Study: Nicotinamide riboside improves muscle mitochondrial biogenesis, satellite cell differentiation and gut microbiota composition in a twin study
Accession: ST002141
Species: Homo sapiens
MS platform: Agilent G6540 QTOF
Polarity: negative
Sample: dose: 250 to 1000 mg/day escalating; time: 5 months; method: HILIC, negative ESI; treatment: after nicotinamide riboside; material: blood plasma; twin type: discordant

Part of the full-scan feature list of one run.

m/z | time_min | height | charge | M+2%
412.994 | 4.91 | 1.0e3 | - | -
611.000 | 4.92 | 1.4e3 | - | -
336.991 | 4.92 | 1.0e3 | - | -
368.995 | 4.93 | 1.3e3 | - | -
350.989 | 4.93 | 1.2e3 | - | -
486.999 | 4.93 | 1.2e3 | - | -
372.997 | 4.93 | 1.0e3 | - | -
626.993 | 4.93 | 9.9e2 | - | -
538.992 | 4.94 | 1.0e3 | - | -
683.005 | 4.94 | 1.0e3 | - | -
426.990 | 4.94 | 1.0e3 | - | -
582.989 | 4.94 | 9.7e2 | - | -
466.996 | 4.94 | 9.6e2 | - | -
514.996 | 4.95 | 1.1e3 | - | -
550.994 | 4.95 | 1.1e3 | - | -
662.999 | 4.95 | 1.1e3 | - | -
415.000 | 4.95 | 1.0e3 | - | -
256.988 | 4.96 | 1.3e3 | - | -
705.006 | 4.96 | 1.1e3 | - | -
544.987 | 4.96 | 9.8e2 | - | -
368.988 | 4.97 | 1.3e3 | - | -
651.006 | 4.98 | 1.1e3 | - | -
703.005 | 4.98 | 1.0e3 | - | -
546.996 | 4.98 | 1.0e3 | - | -
536.996 | 4.98 | 1.0e3 | - | -
270.045 | 4.98 | 9.9e2 | - | -
420.996 | 4.99 | 1.1e3 | - | -
456.989 | 4.99 | 1.1e3 | - | -
296.997 | 4.99 | 9.8e2 | - | -
340.997 | 5.00 | 1.2e3 | - | -
622.995 | 5.00 | 1.2e3 | - | -
274.994 | 5.00 | 1.2e3 | - | -
482.997 | 5.00 | 1.1e3 | - | -
644.993 | 5.00 | 1.1e3 | - | -
620.991 | 5.00 | 1.1e3 | - | -
690.998 | 5.00 | 9.9e2 | - | -
775.002 | 5.00 | 9.7e2 | - | -
582.999 | 5.01 | 1.3e3 | - | -
540.997 | 5.01 | 1.3e3 | - | -
436.991 | 5.01 | 1.3e3 | - | -
